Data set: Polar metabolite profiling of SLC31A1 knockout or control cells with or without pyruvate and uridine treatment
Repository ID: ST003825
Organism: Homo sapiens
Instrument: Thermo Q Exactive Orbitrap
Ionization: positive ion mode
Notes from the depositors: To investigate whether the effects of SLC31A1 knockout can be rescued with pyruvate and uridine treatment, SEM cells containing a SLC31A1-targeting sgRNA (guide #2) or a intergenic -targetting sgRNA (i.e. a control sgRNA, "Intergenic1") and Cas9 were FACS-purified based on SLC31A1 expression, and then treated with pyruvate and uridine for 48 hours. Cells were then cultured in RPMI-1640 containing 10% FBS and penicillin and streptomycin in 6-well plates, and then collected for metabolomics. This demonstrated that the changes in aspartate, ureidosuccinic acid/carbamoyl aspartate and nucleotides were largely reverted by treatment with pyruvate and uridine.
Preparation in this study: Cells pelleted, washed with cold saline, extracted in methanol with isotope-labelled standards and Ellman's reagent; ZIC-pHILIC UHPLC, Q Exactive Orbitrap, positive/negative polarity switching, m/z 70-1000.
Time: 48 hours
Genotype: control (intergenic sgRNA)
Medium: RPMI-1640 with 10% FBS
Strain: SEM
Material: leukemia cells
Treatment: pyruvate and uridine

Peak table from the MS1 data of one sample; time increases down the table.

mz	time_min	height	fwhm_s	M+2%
185.026	3.71	4.1e4	34	-
342.100	3.71	4.0e4	32	-
193.159	3.71	3.7e4	62	-
206.083	3.71	3.1e4	28	-
203.062	3.71	3.0e4	9	-
234.148	3.71	3.0e4	18	-
268.104	3.74	1.3e5	31	-
869.937	3.74	1.0e5	99	-
140.034	3.74	3.6e4	56	-
150.112	3.76	8.2e4	22	-
243.061	3.76	8.1e4	63	-
256.968	3.76	7.8e4	27	-
143.154	3.76	4.0e4	26	-
100.076	3.76	3.1e4	37	-
142.086	3.76	3.0e4	12	-
224.055	3.76	2.9e4	10	-
272.185	3.76	2.9e4	13	-
151.086	3.79	2.7e5	71	-
257.062	3.79	2.1e5	66	-
173.064	3.79	1.1e5	24	-
111.092	3.79	6.5e4	47	-
445.727	3.79	4.2e4	29	-
257.050	3.79	3.6e4	22	-
159.113	3.79	3.3e4	22	-
314.134	3.79	3.2e4	18	-
227.066	3.79	3.1e4	19	-
315.174	3.79	2.9e4	13	-
136.076	3.79	2.8e4	10	-
74.060	3.81	3.4e5	9	-
258.074	3.81	2.2e5	66	-
179.081	3.81	1.2e5	25	-
270.096	3.81	9.8e4	51	-
90.091	3.81	4.7e4	72	-
331.112	3.81	4.2e4	22	-
240.142	3.81	3.4e4	10	-
128.034	3.81	3.2e4	13	-
335.053	3.81	2.9e4	21	-
300.201	3.83	3.2e4	27	-
842.943	3.86	1.6e5	56	-
438.377	3.86	4.2e4	60	-
